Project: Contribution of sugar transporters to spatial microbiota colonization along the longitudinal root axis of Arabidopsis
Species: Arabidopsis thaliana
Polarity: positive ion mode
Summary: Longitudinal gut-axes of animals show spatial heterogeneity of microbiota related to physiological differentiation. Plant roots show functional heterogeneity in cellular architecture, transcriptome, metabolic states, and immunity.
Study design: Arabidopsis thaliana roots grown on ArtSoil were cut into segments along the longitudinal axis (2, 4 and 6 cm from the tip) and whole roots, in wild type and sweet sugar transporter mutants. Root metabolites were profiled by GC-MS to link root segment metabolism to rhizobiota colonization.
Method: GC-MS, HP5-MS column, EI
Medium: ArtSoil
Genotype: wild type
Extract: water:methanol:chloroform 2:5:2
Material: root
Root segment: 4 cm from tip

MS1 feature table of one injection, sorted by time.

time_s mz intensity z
729 136.112 6.3e3 1
729 97.090 5.3e3 -
729 192.120 5.3e3 1
729 122.097 5.3e3 1
729 81.064 4.9e3 -
729 95.083 4.2e3 -
729 62.017 4.0e3 -
729 109.088 2.7e3 -
729 63.009 2.5e3 -
729 80.049 1.1e4 -
729 108.081 9.0e3 -
729 134.096 5.4e3 1
729 91.054 4.4e3 -
732 80.046 3.0e3 -
732 217.105 4.5e3 1
733 217.107 4.0e3 -
733 197.110 7.7e3 1
733 86.043 5.0e3 -
733 333.138 3.4e3 1
733 286.176 3.0e3 -
733 100.057 2.6e3 -
734 89.042 3.6e3 -
734 204.099 3.4e3 -
735 221.084 3.1e3 1
735 355.070 2.9e3 -
735 226.125 2.9e3 -
735 117.037 9.1e3 -
735 129.038 3.2e3 -
736 257.192 5.2e3 1
737 211.001 2.9e3 1
739 323.185 3.1e3 1
740 591.175 9.0e3 1
740 429.087 3.2e3 -
741 147.174 3.8e3 -
741 326.117 3.6e3 -
742 150.053 3.0e3 -
742 267.999 1.8e4 -
742 131.035 1.3e4 -
742 473.021 8.5e3 1
742 191.012 5.8e3 1
742 117.025 5.5e3 -
742 145.085 4.5e3 -
742 342.020 3.9e3 -
742 360.064 2.9e3 -
742 269.993 2.8e3 -
743 207.033 2.0e4 1
743 399.004 1.6e4 1
743 339.037 1.6e4 1
743 489.053 1.5e4 1
743 359.066 1.4e4 -
743 268.994 1.3e4 -
743 577.123 1.2e4 1
743 341.021 1.2e4 -
743 324.995 1.2e4 -
743 133.047 1.0e4 -
743 265.020 1.0e4 1
743 248.988 9.7e3 1
743 382.974 8.3e3 1
743 456.991 7.5e3 1
743 131.066 6.6e3 -
743 69.031 6.4e3 -
743 205.052 6.4e3 1
743 404.979 6.1e3 1
743 323.005 5.3e3 1
743 250.979 5.0e3 1
743 217.106 4.8e3 -
743 325.994 3.8e3 -
743 189.073 3.7e3 -
743 440.961 3.6e3 1
743 295.098 3.5e3 1
743 285.028 2.9e3 -
743 189.021 2.7e3 -
743 312.952 2.6e3 -
743 343.016 2.5e3 -
743 279.069 2.5e3 1
743 132.036 2.5e3 -
743 231.122 7.1e3 1
743 205.100 3.4e3 1
743 83.016 2.6e3 -
743 419.025 2.5e3 -
751 217.106 1.3e4 -
751 307.156 3.4e3 1
751 189.076 2.7e3 -
751 69.029 3.8e3 -
751 245.101 1.0e4 1
752 189.087 2.6e3 -
752 116.088 1.1e4 -
752 141.083 7.5e3 -
752 218.104 4.0e3 -
752 258.120 3.3e3 -
752 100.057 3.0e3 -
752 202.071 2.9e3 -
752 159.083 2.7e3 -
753 231.133 1.2e4 1
753 132.083 8.4e3 -
753 188.091 8.3e3 -
753 74.047 7.1e3 -
753 116.052 5.5e3 -
753 131.073 4.0e3 -
753 218.108 3.6e3 -
